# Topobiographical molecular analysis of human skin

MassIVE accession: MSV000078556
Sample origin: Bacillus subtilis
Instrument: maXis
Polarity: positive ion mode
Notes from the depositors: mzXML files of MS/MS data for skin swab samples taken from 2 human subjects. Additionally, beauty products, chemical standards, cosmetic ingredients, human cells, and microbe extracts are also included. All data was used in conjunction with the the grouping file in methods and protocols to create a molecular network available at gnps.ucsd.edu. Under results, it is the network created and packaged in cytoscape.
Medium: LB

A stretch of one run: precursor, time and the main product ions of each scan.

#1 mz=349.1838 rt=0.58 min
177.0382:13 213.0337:14 232.9243:13 233.0730:12 244.9845:13 246.9277:11 262.1508:11 343.3800:15 345.1477:11 349.1862:100

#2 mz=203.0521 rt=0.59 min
101.9493:22 132.0337:23 145.9145:11 160.0760:11 160.9504:12 162.1208:12 166.0211:11 171.1210:14 188.1390:11 203.0527:100

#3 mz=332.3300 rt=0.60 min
171.0195:7 195.0349:7 203.0540:7 213.0047:8 240.2685:30 241.2746:13 245.0405:7 269.2776:8 317.2577:7 332.3307:100

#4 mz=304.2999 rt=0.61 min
94.9789:13 98.0623:13 116.9439:16 156.1322:12 212.2448:13 246.9871:15 264.1512:12 265.0237:24 291.0613:12 304.2979:100

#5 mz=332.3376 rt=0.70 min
150.0858:80 181.0889:82 204.0103:90 231.9964:87 252.0515:82 256.0680:100 287.9818:95 293.0599:80 308.9837:85 309.1655:84

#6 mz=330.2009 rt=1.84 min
108.0766:11 155.1570:12 178.0558:13 217.1185:100 218.1192:19 232.8878:11 281.0441:12 285.2778:11 291.9475:14 297.2455:14

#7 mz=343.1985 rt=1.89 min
185.0959:25 212.1059:22 229.1545:100 239.1368:35 267.1315:30 308.1705:20 309.1464:69 325.1880:35 326.1686:29 343.1998:67

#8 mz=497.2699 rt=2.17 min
127.0875:12 155.0860:15 156.0850:17 208.0067:15 230.1135:100 231.1182:35 250.1572:13 383.1098:13 410.1195:14 497.2725:19

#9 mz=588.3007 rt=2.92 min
199.1019:11 217.1323:13 228.1048:14 229.1099:13 344.1821:60 345.1807:17 491.2430:9 528.1981:10 529.8907:10 588.3038:100

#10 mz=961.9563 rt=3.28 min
194.1192:13 714.1655:15 787.4037:15 841.0042:14 877.8635:16 891.6595:15 893.7453:13 911.7021:14 922.0112:25 959.9722:100

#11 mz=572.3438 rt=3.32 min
121.0814:15 197.1285:38 216.0019:15 217.1300:33 279.1676:27 376.2242:43 473.2751:100 474.2900:24 523.7598:15 572.3455:30

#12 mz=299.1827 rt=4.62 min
121.0726:9 157.1028:10 191.0005:10 220.8784:10 225.0242:10 240.2321:9 243.0517:9 251.0197:13 271.0580:12 299.1817:100

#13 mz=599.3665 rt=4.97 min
299.2562:27 300.2643:10 444.0635:8 480.2765:8 543.5706:9 546.4866:9 564.7273:8 581.3631:19 582.3312:10 599.3661:100

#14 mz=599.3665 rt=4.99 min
283.1015:9 299.2577:33 300.2710:7 301.1192:13 302.1206:7 454.2174:7 581.3511:11 582.3324:7 582.3653:7 599.3647:100

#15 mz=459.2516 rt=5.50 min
136.9299:20 210.9687:24 252.9215:18 272.9189:21 290.9305:20 299.2586:21 401.2057:27 419.2152:100 420.2251:22 435.1808:20

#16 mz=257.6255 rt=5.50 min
112.8654:28 118.9200:80 136.9311:81 154.9423:100 172.9511:33 176.9559:23 210.9698:58 214.9153:27 249.1106:26 255.1979:42

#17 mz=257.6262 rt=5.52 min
118.9189:60 136.9286:100 153.1271:16 154.9427:46 189.8669:14 192.9561:58 210.9676:24 228.9775:21 249.1231:14 255.2059:14

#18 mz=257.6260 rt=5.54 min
118.9211:58 136.9309:100 154.9390:71 172.9561:34 192.9546:57 210.9659:54 229.0699:34 232.9250:50 236.0090:34 249.1231:34

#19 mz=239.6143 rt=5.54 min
78.9379:18 118.9181:27 136.9312:100 149.0567:22 154.9415:47 156.8874:22 172.9504:19 188.9116:18 192.9558:34 210.9715:19

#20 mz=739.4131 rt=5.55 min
102.0569:16 244.1319:15 269.1001:15 398.2895:26 532.0076:21 642.1454:19 666.8580:16 730.4083:25 737.5162:18 739.4088:100

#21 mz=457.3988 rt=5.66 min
232.8299:14 249.1859:12 277.0106:15 285.2506:15 306.8161:13 380.3176:20 381.3209:13 398.3314:18 455.4050:21 457.4011:100

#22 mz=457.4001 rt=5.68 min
210.8935:4 282.2866:5 288.0590:3 350.2689:3 357.2717:3 380.3168:6 398.3250:21 413.4043:3 416.1303:3 457.4007:100

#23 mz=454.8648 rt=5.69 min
114.0582:46 285.2384:53 299.2558:61 361.1392:40 362.2324:39 379.2265:44 380.3137:44 398.3268:86 435.2540:100 452.1469:40

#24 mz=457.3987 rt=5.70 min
129.9756:13 198.9398:17 283.2822:13 286.8586:17 292.0900:15 300.2646:16 377.7871:14 398.3206:19 399.3440:15 457.3996:100

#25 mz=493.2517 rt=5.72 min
126.9953:14 195.0018:100 210.9657:14 243.2316:23 299.2638:64 300.2662:31 391.4345:16 391.9777:16 423.0848:16 493.2529:35

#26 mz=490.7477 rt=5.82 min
95.0816:33 212.9979:49 269.0358:30 299.2580:100 346.9713:29 360.0515:31 402.7494:33 411.2073:34 453.2641:36 475.2487:36

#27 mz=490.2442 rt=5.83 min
192.9534:44 195.0006:61 299.2564:100 300.2595:39 391.0529:30 437.1999:29 444.0676:29 464.2760:29 481.2371:45 490.2445:71

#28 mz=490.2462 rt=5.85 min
192.9558:28 195.0031:100 210.9628:26 299.2550:59 378.1372:34 401.2062:24 419.2195:30 475.2293:25 481.7363:34 490.2481:54

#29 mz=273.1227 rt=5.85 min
109.1024:13 118.9187:25 136.9300:22 192.9538:16 227.0964:19 228.9791:57 246.1030:15 255.0661:13 255.1128:69 264.1171:100

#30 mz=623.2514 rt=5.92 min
281.1758:28 317.2021:24 381.0147:28 399.0449:28 434.7870:19 469.2454:74 470.2506:26 509.2158:29 512.2213:20 623.2528:100

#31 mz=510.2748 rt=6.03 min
228.9796:100 300.9291:58 303.0087:73 435.1782:59 453.1821:75 463.7019:71 472.2034:90 477.3996:52 495.1528:50 500.9496:52

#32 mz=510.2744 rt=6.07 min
204.9258:56 210.9686:86 228.9754:75 361.1392:62 417.1721:90 435.1813:71 453.1880:100 463.1988:85 472.9774:55 510.2792:67

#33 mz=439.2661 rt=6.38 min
152.1418:13 302.8989:13 353.1521:13 359.1425:16 390.8719:14 392.0918:13 410.2076:14 417.2711:14 437.2416:13 439.2648:100

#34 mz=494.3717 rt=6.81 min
130.9993:20 224.1350:19 282.1822:19 299.1875:18 329.7520:13 336.2447:100 336.7424:27 337.2413:36 373.2318:16 418.2020:13

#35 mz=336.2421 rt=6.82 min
223.0473:5 224.1324:18 233.1402:10 281.1780:21 282.1863:5 299.1918:14 299.2555:7 300.2497:5 317.1981:10 336.2442:100

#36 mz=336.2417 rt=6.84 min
131.0012:10 223.0504:12 224.1343:30 233.1379:9 281.1782:15 299.1915:7 299.2642:14 317.1971:17 319.2991:12 336.2417:100

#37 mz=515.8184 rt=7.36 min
201.1283:11 271.1725:13 282.1284:11 327.1921:14 367.3490:14 449.2651:27 470.9335:14 502.2992:12 506.9189:12 515.8160:100

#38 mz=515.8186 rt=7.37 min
214.1466:10 372.3635:10 378.1941:10 382.1990:10 388.2574:10 460.7769:10 478.2733:14 494.2823:14 504.2758:10 515.8227:100

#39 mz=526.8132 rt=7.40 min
224.1296:16 343.7186:17 370.3245:16 374.2965:19 415.1205:16 468.7650:15 523.5544:16 523.8094:100 524.3069:84 524.8130:26

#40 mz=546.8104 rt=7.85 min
216.0325:19 338.1512:16 384.1806:19 397.1964:18 402.6814:15 430.1649:15 483.2186:15 538.4076:14 545.3090:29 546.8130:100

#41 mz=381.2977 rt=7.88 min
109.0982:10 112.0281:10 113.0916:11 135.1159:12 167.1425:10 256.1758:11 338.3416:52 341.2341:17 379.2573:10 381.2958:100

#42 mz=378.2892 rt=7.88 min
131.0101:11 149.0056:12 166.0900:11 245.1606:14 323.2250:11 341.2449:11 341.3123:18 348.2652:15 359.2521:27 378.2880:100

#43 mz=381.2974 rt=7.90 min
285.0892:10 312.1763:11 329.2068:11 338.3395:31 339.3373:10 342.2356:9 373.2083:11 378.7888:9 379.2495:10 381.2982:100

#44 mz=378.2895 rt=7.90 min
97.0974:22 244.1535:23 295.1906:22 295.7280:24 311.2422:58 323.2222:37 341.2384:35 341.2672:21 376.3244:36 378.2901:100

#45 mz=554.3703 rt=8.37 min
211.0609:8 550.6208:16 551.3972:12 551.6285:24 551.8367:15 552.3889:13 552.4479:8 552.6391:15 552.6733:8 554.3712:100

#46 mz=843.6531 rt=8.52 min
256.2299:12 329.0479:10 371.7994:9 431.2771:9 564.9301:9 615.4189:11 675.3175:11 816.9697:14 841.6088:13 843.6479:100

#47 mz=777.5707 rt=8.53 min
205.1278:13 299.0755:17 323.2078:16 345.8013:12 413.2652:14 606.4578:17 608.5070:13 774.5800:16 775.0173:13 777.5647:100

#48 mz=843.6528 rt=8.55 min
282.2753:14 284.7501:15 365.1109:14 453.4925:14 455.1670:10 498.3130:12 580.5419:11 633.4604:10 694.7337:11 843.6492:100

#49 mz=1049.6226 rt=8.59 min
241.2286:15 247.0929:13 381.3206:13 495.4358:14 523.4662:15 685.4338:31 788.9549:13 807.4072:19 937.7616:15 1049.6176:100

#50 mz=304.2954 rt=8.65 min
227.0933:100 237.8549:63 241.2379:81 264.2185:71 287.2256:60 302.1411:73

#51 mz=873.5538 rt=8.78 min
127.0400:8 347.0859:7 403.8795:7 494.2722:7 645.3653:7 651.6653:7 662.4427:7 751.9476:7 869.7842:7 873.5525:100

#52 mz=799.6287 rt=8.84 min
191.0772:12 256.2335:15 275.0707:11 370.1752:10 475.2897:12 571.4207:12 600.2730:12 623.0118:11 782.6381:11 799.6308:100

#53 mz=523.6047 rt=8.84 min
246.7522:83 271.1495:90 283.2586:77 341.2487:88 389.8697:100 465.1118:90 472.7262:81 508.0119:96 520.4870:79 521.1951:85

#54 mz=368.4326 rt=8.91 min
187.1497:78 247.1335:74 277.1362:100 281.9847:85 283.9050:80 284.2972:78 301.2084:78 311.1299:85 324.3197:87 366.3014:74

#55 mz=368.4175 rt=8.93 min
129.0611:96 199.9593:69 222.8958:60 297.1490:66 303.2103:66 324.3172:57 338.2902:100 355.0719:79 366.1517:67 366.3799:78

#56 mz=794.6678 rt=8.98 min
179.0015:13 197.2294:13 255.2314:100 301.1946:11 343.2762:11 488.8352:11 623.3196:10 790.9841:11 792.5204:11 794.6620:19

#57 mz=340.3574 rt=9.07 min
111.1157:4 114.0878:3 149.1311:4 212.2033:3 223.2047:3 226.2129:4 303.3051:3 321.3152:3 338.3424:16 340.3575:100

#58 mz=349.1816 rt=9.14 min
197.1512:8 207.2183:7 215.1868:9 272.2609:7 305.2640:7 307.1225:8 341.2781:8 347.2415:10 347.2675:7 349.1856:100

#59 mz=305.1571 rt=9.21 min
191.0745:7 209.0806:6 211.0638:6 212.2328:7 213.2423:8 261.8895:6 279.1895:8 290.1746:6 303.1755:10 305.1566:100

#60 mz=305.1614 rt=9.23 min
114.9690:58 212.2415:61 220.1104:100 231.0904:49 237.8641:49 245.1093:63 249.1355:53 261.1433:84 273.1405:60 275.1465:53
